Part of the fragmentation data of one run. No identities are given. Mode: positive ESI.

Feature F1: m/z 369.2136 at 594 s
(81.070, 76) / (93.069, 153) / (95.050, 64) / (105.067, 82) / (107.086, 649) / (108.089, 85) / (109.100, 143) / (119.084, 169) /
(123.116, 1000) / (124.119, 111) / (133.100, 160) / (149.095, 63) / (151.112, 350) / (165.090, 73) / (169.122, 348) / (255.176, 63) /
(273.189, 126) / (287.199, 102)

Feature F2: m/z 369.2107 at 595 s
(81.069, 110) / (93.072, 181) / (95.084, 100) / (107.085, 755) / (108.087, 143) / (119.089, 121) / (121.100, 206) / (123.117, 1000) /
(124.120, 123) / (125.097, 92) / (133.101, 103) / (135.114, 103) / (151.109, 351) / (165.094, 111) / (169.122, 320) / (255.176, 101) /
(273.188, 172) / (287.203, 104)

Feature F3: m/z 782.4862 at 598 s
(333.207, 41) / (365.231, 498) / (366.233, 137) / (383.241, 1000) / (384.245, 204) / (400.269, 337) / (401.273, 86)

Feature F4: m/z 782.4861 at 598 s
(365.231, 623) / (366.234, 126) / (383.242, 1000) / (384.247, 198) / (400.269, 311) / (401.271, 88)

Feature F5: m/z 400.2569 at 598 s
(81.070, 235) / (95.088, 197) / (99.080, 278) / (107.085, 294) / (121.100, 183) / (133.102, 185) / (151.111, 203) / (231.139, 188) /
(241.197, 258) / (269.191, 505) / (287.202, 667) / (297.185, 370) / (315.194, 863) / (319.224, 218) / (333.205, 1000) / (334.206, 364) /
(347.230, 345) / (365.231, 262)

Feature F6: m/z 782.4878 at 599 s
(365.230, 636) / (366.234, 150) / (381.229, 66) / (383.242, 1000) / (384.248, 309) / (400.268, 348) / (401.275, 63)

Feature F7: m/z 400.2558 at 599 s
(81.068, 204) / (93.071, 187) / (95.085, 165) / (99.079, 244) / (107.085, 196) / (121.102, 180) / (123.117, 147) / (133.101, 152) /
(241.193, 274) / (269.192, 326) / (287.201, 417) / (288.203, 162) / (297.185, 320) / (315.195, 757) / (333.205, 1000) / (334.209, 258) /
(347.221, 222) / (365.229, 190)

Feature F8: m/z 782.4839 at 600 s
(365.230, 734) / (366.233, 180) / (381.222, 174) / (382.227, 69) / (383.243, 1000) / (384.247, 244) / (385.237, 42) / (400.267, 279) /
(401.271, 73)

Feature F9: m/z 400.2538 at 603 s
(93.069, 122) / (99.079, 91) / (107.085, 150) / (121.099, 105) / (135.118, 123) / (173.133, 126) / (241.197, 113) / (251.177, 142) /
(269.187, 199) / (287.198, 321) / (297.183, 201) / (301.218, 95) / (315.195, 488) / (316.197, 161) / (329.209, 223) / (330.210, 84) /
(347.221, 1000) / (348.224, 275)

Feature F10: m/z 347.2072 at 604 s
(81.069, 405) / (93.070, 578) / (95.086, 530) / (105.071, 403) / (107.085, 788) / (121.098, 389) / (123.082, 406) / (133.101, 392) /
(135.118, 405) / (145.102, 406) / (147.115, 398) / (151.076, 733) / (159.118, 427) / (173.131, 1000) / (191.104, 507) / (269.188, 710) /
(287.198, 745) / (315.197, 416)

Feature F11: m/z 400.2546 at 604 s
(93.069, 113) / (107.085, 207) / (109.102, 61) / (135.117, 78) / (147.117, 62) / (173.133, 108) / (241.195, 85) / (251.181, 87) /
(269.189, 188) / (287.199, 312) / (288.211, 63) / (297.186, 194) / (301.216, 99) / (315.193, 539) / (316.197, 101) / (329.209, 249) /
(347.221, 1000) / (348.227, 242)

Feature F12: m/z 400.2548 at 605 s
(81.069, 73) / (93.070, 86) / (95.085, 69) / (107.085, 146) / (133.100, 78) / (135.116, 114) / (173.134, 115) / (241.199, 110) /
(251.178, 81) / (269.189, 221) / (287.200, 381) / (297.185, 163) / (301.218, 81) / (315.194, 527) / (316.199, 118) / (329.211, 234) /
(347.220, 1000) / (348.224, 259)

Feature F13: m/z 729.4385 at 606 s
(287.197, 49) / (301.219, 45) / (315.191, 92) / (329.208, 202) / (347.221, 1000) / (348.225, 242) / (349.217, 46) / (365.231, 407) /
(366.235, 75)

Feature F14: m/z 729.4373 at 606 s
(315.196, 54) / (329.214, 155) / (347.220, 1000) / (348.225, 210) / (365.233, 276) / (366.233, 60)

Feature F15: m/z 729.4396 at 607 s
(135.115, 58) / (269.182, 44) / (287.207, 70) / (301.212, 53) / (315.202, 49) / (329.215, 221) / (330.222, 45) / (347.221, 1000) /
(348.225, 227) / (349.198, 43) / (365.229, 311)

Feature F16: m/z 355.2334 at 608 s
(79.051, 221) / (93.068, 267) / (95.085, 294) / (107.084, 1000) / (109.103, 371) / (119.082, 274) / (121.103, 272) / (123.117, 221) /
(133.101, 435) / (135.117, 340) / (137.097, 210) / (149.098, 278) / (149.130, 293) / (161.131, 196) / (251.161, 265) / (283.205, 207) /
(301.211, 388) / (319.227, 723)

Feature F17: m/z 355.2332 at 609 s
(81.069, 318) / (93.071, 334) / (95.085, 628) / (107.085, 1000) / (109.100, 553) / (119.084, 305) / (121.102, 475) / (123.083, 316) /
(123.117, 261) / (133.103, 252) / (135.119, 428) / (149.095, 379) / (251.161, 237) / (273.217, 293) / (283.203, 271) / (301.215, 648) /
(319.227, 941) / (320.236, 234)

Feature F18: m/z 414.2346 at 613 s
(99.080, 105) / (107.084, 71) / (121.101, 67) / (123.082, 80) / (135.112, 72) / (145.094, 59) / (147.114, 52) / (165.124, 90) /
(181.121, 87) / (183.139, 124) / (191.106, 175) / (209.116, 1000) / (210.122, 88) / (225.115, 57) / (283.169, 76) / (301.181, 151) /
(303.192, 50) / (329.183, 74)

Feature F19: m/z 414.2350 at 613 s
(81.070, 58) / (93.069, 64) / (107.081, 58) / (121.101, 74) / (147.116, 58) / (163.111, 87) / (165.124, 73) / (179.111, 55) /
(181.120, 120) / (183.137, 88) / (191.106, 152) / (209.119, 1000) / (210.126, 80) / (225.108, 54) / (283.176, 71) / (299.161, 89) /
(301.182, 152) / (329.173, 88)

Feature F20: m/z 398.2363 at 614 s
(93.068, 220) / (107.087, 314) / (111.082, 223) / (121.102, 190) / (135.115, 246) / (163.151, 218) / (191.106, 215) / (209.116, 514) /
(285.183, 346) / (287.198, 182) / (301.212, 188) / (303.196, 427) / (313.181, 335) / (331.188, 726) / (345.207, 195) / (347.222, 223) /
(349.199, 507) / (363.214, 1000)

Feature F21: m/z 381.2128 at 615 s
(95.085, 211) / (111.080, 240) / (123.079, 259) / (145.098, 205) / (151.072, 222) / (175.114, 234) / (189.125, 207) / (191.107, 446) /
(239.176, 311) / (257.191, 301) / (267.175, 346) / (285.185, 724) / (287.201, 246) / (303.191, 623) / (313.180, 319) / (331.188, 589) /
(345.209, 233) / (363.217, 1000)

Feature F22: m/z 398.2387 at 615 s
(93.071, 216) / (107.083, 157) / (121.101, 241) / (191.106, 255) / (209.114, 455) / (239.181, 153) / (285.187, 452) / (287.196, 233) /
(301.180, 160) / (303.196, 487) / (304.199, 176) / (313.177, 418) / (331.189, 892) / (332.195, 231) / (345.201, 246) / (349.201, 349) /
(363.217, 1000) / (364.216, 285)

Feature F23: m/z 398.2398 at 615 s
(93.068, 121) / (111.081, 109) / (121.101, 109) / (123.080, 134) / (179.072, 139) / (191.107, 169) / (209.119, 210) / (285.184, 415) /
(287.198, 174) / (303.195, 461) / (305.210, 138) / (313.177, 431) / (331.188, 692) / (332.194, 256) / (349.202, 261) / (350.203, 130) /
(363.215, 1000) / (364.222, 272)

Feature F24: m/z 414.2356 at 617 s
(93.069, 124) / (111.044, 109) / (121.103, 78) / (123.080, 79) / (147.115, 86) / (163.116, 85) / (165.128, 229) / (173.095, 77) /
(181.122, 100) / (183.135, 149) / (191.106, 296) / (205.120, 78) / (209.117, 1000) / (210.120, 261) / (223.133, 167) / (283.166, 80) /
(301.179, 185) / (329.183, 197)

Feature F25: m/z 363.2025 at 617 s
(95.084, 220) / (109.062, 222) / (111.080, 222) / (123.080, 438) / (137.060, 290) / (147.117, 225) / (151.076, 566) / (163.109, 300) /
(165.090, 442) / (179.069, 226) / (221.115, 201) / (267.171, 300) / (285.183, 428) / (303.194, 1000) / (304.200, 227) / (313.185, 271) /
(331.192, 289) / (361.091, 237)

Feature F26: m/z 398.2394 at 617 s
(107.085, 109) / (123.081, 131) / (179.071, 128) / (191.108, 129) / (209.118, 154) / (267.175, 105) / (285.184, 397) / (286.184, 107) /
(287.199, 113) / (303.196, 652) / (304.200, 105) / (313.179, 566) / (331.190, 1000) / (332.190, 248) / (345.208, 143) / (349.200, 110) /
(363.217, 882) / (364.220, 233)

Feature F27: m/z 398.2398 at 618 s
(123.081, 89) / (151.074, 105) / (179.070, 124) / (209.118, 95) / (285.183, 442) / (286.189, 91) / (287.197, 107) / (303.195, 531) /
(304.201, 131) / (313.178, 538) / (314.184, 131) / (317.207, 88) / (331.188, 1000) / (332.193, 219) / (345.199, 121) / (349.203, 83) /
(363.217, 983) / (364.221, 247)

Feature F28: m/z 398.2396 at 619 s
(151.074, 158) / (163.146, 104) / (165.130, 78) / (179.069, 110) / (221.115, 82) / (267.175, 137) / (285.184, 424) / (286.185, 98) /
(287.197, 134) / (303.196, 512) / (304.200, 94) / (305.209, 84) / (313.180, 506) / (314.182, 131) / (331.191, 959) / (332.194, 184) /
(363.217, 1000) / (364.221, 268)

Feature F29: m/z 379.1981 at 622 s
(93.068, 176) / (111.082, 190) / (121.102, 213) / (123.085, 282) / (151.074, 304) / (163.147, 172) / (165.091, 248) / (175.109, 165) /
(179.069, 279) / (191.105, 196) / (257.189, 167) / (267.167, 294) / (285.184, 550) / (303.192, 1000) / (304.194, 173) / (313.174, 547) /
(331.193, 750) / (363.212, 464)

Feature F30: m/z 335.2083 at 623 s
(69.071, 233) / (81.071, 404) / (83.047, 270) / (93.070, 301) / (95.049, 196) / (95.086, 197) / (105.068, 245) / (107.086, 470) /
(109.063, 274) / (123.115, 1000) / (133.101, 366) / (145.103, 214) / (147.115, 334) / (165.054, 206) / (175.112, 209) / (201.128, 273) /
(257.186, 409) / (303.192, 368)

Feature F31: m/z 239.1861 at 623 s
(67.053, 226) / (69.070, 137) / (79.052, 135) / (81.070, 511) / (91.053, 125) / (93.069, 271) / (95.086, 1000) / (105.070, 416) /
(107.085, 598) / (109.101, 481) / (119.085, 462) / (121.101, 291) / (123.115, 135) / (133.102, 139) / (147.116, 452) / (161.129, 211) /
(163.147, 178) / (203.177, 130)

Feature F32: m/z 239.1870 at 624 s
(67.054, 143) / (71.049, 144) / (79.053, 171) / (81.070, 491) / (93.069, 278) / (95.085, 1000) / (105.072, 473) / (107.086, 406) /
(109.101, 389) / (119.087, 313) / (121.100, 288) / (123.115, 143) / (133.100, 172) / (135.116, 152) / (147.117, 486) / (161.133, 157) /
(163.148, 154) / (203.178, 177)

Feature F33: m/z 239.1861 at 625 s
(67.055, 140) / (69.070, 107) / (79.054, 163) / (81.069, 443) / (91.055, 137) / (93.069, 291) / (95.085, 1000) / (105.070, 611) /
(107.085, 598) / (109.100, 548) / (119.086, 404) / (121.101, 277) / (123.115, 212) / (133.101, 293) / (147.117, 448) / (161.134, 158) /
(163.147, 195) / (203.179, 151)

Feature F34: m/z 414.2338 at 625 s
(109.063, 175) / (121.104, 280) / (123.113, 170) / (165.091, 156) / (165.126, 351) / (167.107, 1000) / (183.138, 460) / (209.117, 702) /
(269.188, 168) / (283.167, 216) / (287.194, 178) / (301.186, 292) / (311.157, 224) / (329.171, 249) / (333.203, 244) / (347.218, 270) /
(361.201, 392) / (379.217, 204)

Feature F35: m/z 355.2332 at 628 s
(81.070, 615) / (93.071, 417) / (95.086, 1000) / (107.085, 767) / (109.102, 523) / (119.085, 528) / (121.100, 561) / (123.118, 350) /
(131.087, 314) / (133.100, 503) / (135.116, 621) / (147.117, 399) / (149.130, 408) / (161.130, 408) / (163.110, 312) / (175.149, 676) /
(255.211, 572) / (301.215, 719)

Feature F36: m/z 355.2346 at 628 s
(81.069, 737) / (93.070, 571) / (95.086, 1000) / (105.069, 465) / (107.086, 948) / (109.101, 621) / (119.086, 468) / (121.101, 667) /
(123.118, 656) / (133.101, 629) / (135.116, 568) / (145.099, 422) / (147.117, 529) / (149.130, 571) / (161.131, 527) / (175.146, 654) /
(255.211, 651) / (301.218, 446)

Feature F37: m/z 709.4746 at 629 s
(195.215, 44) / (245.156, 59) / (283.215, 48) / (301.215, 318) / (302.223, 103) / (311.219, 46) / (319.226, 1000) / (320.230, 372) /
(321.226, 196) / (327.178, 47) / (337.235, 643) / (338.234, 125) / (339.231, 60) / (351.220, 50) / (355.245, 457) / (356.252, 122) /
(357.260, 50) / (379.193, 52)

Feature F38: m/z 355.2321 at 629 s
(81.069, 639) / (93.070, 399) / (95.085, 846) / (107.085, 1000) / (109.101, 592) / (119.086, 374) / (121.101, 485) / (123.117, 512) /
(133.101, 567) / (135.116, 464) / (139.073, 367) / (147.117, 522) / (149.096, 365) / (149.135, 356) / (159.116, 380) / (175.146, 539) /
(255.208, 500) / (301.214, 441)

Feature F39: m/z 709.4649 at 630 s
(105.079, 61) / (135.044, 59) / (177.055, 55) / (213.175, 57) / (241.157, 53) / (273.207, 59) / (291.219, 48) / (297.183, 54) /
(301.212, 296) / (317.207, 68) / (319.226, 1000) / (320.226, 292) / (337.238, 627) / (338.241, 88) / (355.245, 343) / (356.246, 115) /
(479.265, 73) / (525.367, 55)

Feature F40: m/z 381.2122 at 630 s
(93.068, 449) / (95.086, 419) / (107.085, 420) / (121.100, 290) / (131.084, 261) / (149.096, 278) / (151.074, 272) / (173.125, 257) /
(189.125, 516) / (191.105, 283) / (257.190, 397) / (285.184, 786) / (287.198, 294) / (303.189, 346) / (313.177, 328) / (331.188, 313) /
(345.200, 294) / (363.213, 1000)

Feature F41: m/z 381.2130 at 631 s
(95.087, 301) / (107.086, 448) / (109.100, 274) / (121.099, 263) / (123.078, 252) / (133.100, 262) / (145.100, 275) / (149.096, 357) /
(161.133, 277) / (163.111, 253) / (175.111, 269) / (189.129, 388) / (191.107, 255) / (257.187, 436) / (285.184, 636) / (287.197, 274) /
(345.206, 336) / (363.216, 1000)

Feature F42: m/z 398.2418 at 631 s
(107.085, 145) / (113.095, 101) / (121.102, 190) / (159.118, 87) / (165.128, 150) / (183.135, 116) / (189.129, 85) / (239.176, 135) /
(257.189, 107) / (285.184, 228) / (303.191, 141) / (313.178, 147) / (315.191, 97) / (317.206, 100) / (331.189, 214) / (345.196, 176) /
(363.214, 1000) / (364.223, 223)

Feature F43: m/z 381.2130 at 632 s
(81.070, 239) / (95.085, 435) / (107.085, 437) / (121.100, 253) / (123.081, 253) / (131.084, 217) / (145.101, 352) / (147.115, 253) /
(149.098, 336) / (159.116, 300) / (163.109, 264) / (173.131, 292) / (189.124, 427) / (257.191, 468) / (285.186, 625) / (317.205, 243) /
(331.184, 224) / (363.218, 1000)

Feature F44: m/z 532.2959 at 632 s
(133.100, 71) / (151.116, 152) / (211.143, 43) / (230.177, 51) / (243.142, 42) / (253.195, 91) / (257.149, 49) / (271.198, 60) /
(289.224, 66) / (299.203, 236) / (300.208, 53) / (317.212, 396) / (318.220, 120) / (335.219, 1000) / (336.223, 258) / (353.233, 140)

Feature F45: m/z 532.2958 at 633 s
(121.101, 42) / (123.116, 45) / (133.102, 85) / (151.111, 152) / (229.154, 70) / (271.210, 86) / (289.217, 40) / (291.218, 43) /
(299.199, 219) / (300.203, 71) / (317.211, 539) / (317.295, 44) / (318.208, 99) / (335.219, 1000) / (336.221, 203) / (353.236, 118)

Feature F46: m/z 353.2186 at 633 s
(93.071, 262) / (95.085, 329) / (105.070, 411) / (107.084, 556) / (109.101, 316) / (119.087, 295) / (121.103, 267) / (123.118, 316) /
(133.101, 1000) / (135.114, 250) / (147.115, 398) / (149.130, 202) / (151.112, 496) / (161.131, 201) / (175.148, 349) / (211.152, 210) /
(253.198, 193) / (299.197, 362)

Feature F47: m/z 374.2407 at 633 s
(81.069, 58) / (95.085, 90) / (107.087, 572) / (113.099, 81) / (119.080, 65) / (123.116, 1000) / (124.122, 187) / (133.097, 59) /
(137.095, 57) / (151.112, 252) / (169.122, 973) / (170.127, 90) / (201.144, 55) / (231.133, 93) / (235.169, 88) / (243.168, 100) /
(261.184, 151) / (271.164, 132)

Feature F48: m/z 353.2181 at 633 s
(81.068, 181) / (93.070, 179) / (95.084, 251) / (105.069, 197) / (107.086, 451) / (109.100, 353) / (119.086, 334) / (121.100, 277) /
(123.117, 444) / (133.100, 1000) / (134.105, 167) / (135.116, 181) / (145.103, 211) / (147.115, 307) / (151.112, 366) / (175.148, 245) /
(253.195, 177) / (299.202, 257)

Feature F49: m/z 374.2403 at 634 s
(81.069, 64) / (95.085, 49) / (107.085, 767) / (109.103, 67) / (123.116, 926) / (124.117, 110) / (151.113, 431) / (169.122, 1000) /
(170.128, 119) / (203.141, 55) / (243.178, 55) / (261.184, 129) / (271.168, 71) / (275.200, 65) / (289.172, 57) / (289.226, 52) /
(290.202, 58) / (339.217, 55)

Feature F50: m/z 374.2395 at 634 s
(93.071, 72) / (107.084, 428) / (108.091, 49) / (109.100, 73) / (113.095, 57) / (123.117, 1000) / (124.119, 62) / (133.104, 53) /
(151.113, 271) / (169.123, 734) / (170.126, 84) / (235.167, 101) / (243.172, 61) / (261.181, 63) / (275.200, 59) / (289.182, 56)

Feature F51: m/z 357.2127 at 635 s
(81.069, 62) / (93.070, 162) / (107.084, 816) / (108.088, 85) / (109.099, 95) / (111.080, 58) / (119.082, 58) / (123.117, 1000) /
(124.120, 89) / (127.114, 63) / (133.101, 175) / (139.075, 89) / (151.112, 365) / (169.121, 408) / (170.124, 56) / (231.140, 81) /
(243.176, 101) / (261.187, 100)

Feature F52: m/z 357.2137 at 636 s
(93.071, 80) / (95.088, 127) / (107.086, 861) / (108.089, 109) / (109.104, 209) / (121.101, 76) / (123.118, 1000) / (124.120, 128) /
(127.111, 117) / (133.103, 158) / (135.121, 82) / (139.073, 104) / (151.110, 318) / (169.122, 429) / (231.136, 83) / (235.171, 109) /
(243.172, 128) / (261.181, 127)

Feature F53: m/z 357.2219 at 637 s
(91.053, 60) / (93.069, 60) / (95.085, 95) / (107.086, 463) / (108.091, 59) / (109.063, 78) / (109.099, 111) / (111.079, 72) /
(121.101, 86) / (123.117, 1000) / (124.117, 164) / (145.102, 67) / (147.129, 62) / (151.111, 270) / (169.120, 251) / (235.165, 60) /
(279.192, 60) / (321.210, 61)

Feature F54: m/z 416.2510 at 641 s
(93.071, 129) / (107.086, 225) / (121.100, 267) / (123.116, 146) / (133.102, 145) / (135.115, 130) / (151.075, 118) / (165.126, 368) /
(183.137, 357) / (251.179, 121) / (269.189, 197) / (287.197, 384) / (297.181, 197) / (301.212, 154) / (315.194, 413) / (329.211, 339) /
(347.220, 1000) / (348.226, 276)

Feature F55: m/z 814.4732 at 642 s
(347.216, 126) / (363.221, 96) / (365.236, 213) / (366.239, 59) / (381.225, 103) / (397.212, 69) / (399.237, 1000) / (400.238, 198) /
(401.243, 45) / (416.262, 277) / (417.267, 64) / (418.301, 46) / (421.259, 40)

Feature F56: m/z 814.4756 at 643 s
(183.135, 41) / (347.217, 168) / (347.264, 57) / (348.226, 45) / (363.214, 83) / (365.231, 345) / (381.228, 47) / (382.225, 53) /
(399.238, 1000) / (400.241, 199) / (401.239, 65) / (416.263, 384) / (417.272, 107) / (779.469, 42)

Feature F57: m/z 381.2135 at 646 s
(93.071, 456) / (99.081, 325) / (107.085, 969) / (121.101, 511) / (123.116, 1000) / (133.102, 485) / (137.059, 529) / (149.133, 383) /
(165.053, 422) / (175.110, 300) / (239.179, 353) / (257.190, 344) / (267.170, 498) / (285.183, 709) / (286.186, 303) / (303.192, 583) /
(313.176, 646) / (331.190, 908)

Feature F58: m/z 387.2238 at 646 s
(93.069, 101) / (95.085, 116) / (107.083, 90) / (127.111, 93) / (135.114, 113) / (139.072, 67) / (153.124, 89) / (163.111, 1000) /
(164.112, 94) / (166.091, 70) / (181.120, 584) / (182.126, 155) / (193.115, 125) / (199.135, 274) / (213.131, 94) / (223.119, 66) /
(273.191, 77) / (319.186, 95)

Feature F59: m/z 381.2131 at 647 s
(81.069, 485) / (93.070, 591) / (99.081, 365) / (107.086, 921) / (121.100, 574) / (123.117, 1000) / (133.101, 461) / (137.061, 460) /
(149.135, 415) / (165.054, 460) / (171.117, 320) / (267.176, 312) / (285.182, 909) / (287.199, 312) / (303.195, 652) / (313.177, 753) /
(331.189, 792) / (349.198, 534)

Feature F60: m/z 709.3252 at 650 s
(151.111, 198) / (195.084, 80) / (271.190, 64) / (299.200, 168) / (317.212, 448) / (318.211, 121) / (319.201, 72) / (335.222, 1000) /
(336.229, 206) / (351.307, 96) / (352.265, 88) / (353.229, 107) / (461.255, 100) / (480.249, 106) / (497.273, 380) / (497.390, 88) /
(498.279, 152) / (655.327, 65)

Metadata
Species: Eremophila grandiflora
Acquired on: micrOTOF-Q II
Study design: Leaf extracts of 291 species and subspecies of the plant tribe Myoporeae, mainly Eremophila, were profiled by untargeted LC-MS/MS to build a molecular network of chemical diversity. Samples are grouped by phylogenetic clade, leaf traits, pollination, distribution and traditional use. Pooled QC samples are included.
This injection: setting: eremean; material: leaf extract; phylogenetic clade: h11
Data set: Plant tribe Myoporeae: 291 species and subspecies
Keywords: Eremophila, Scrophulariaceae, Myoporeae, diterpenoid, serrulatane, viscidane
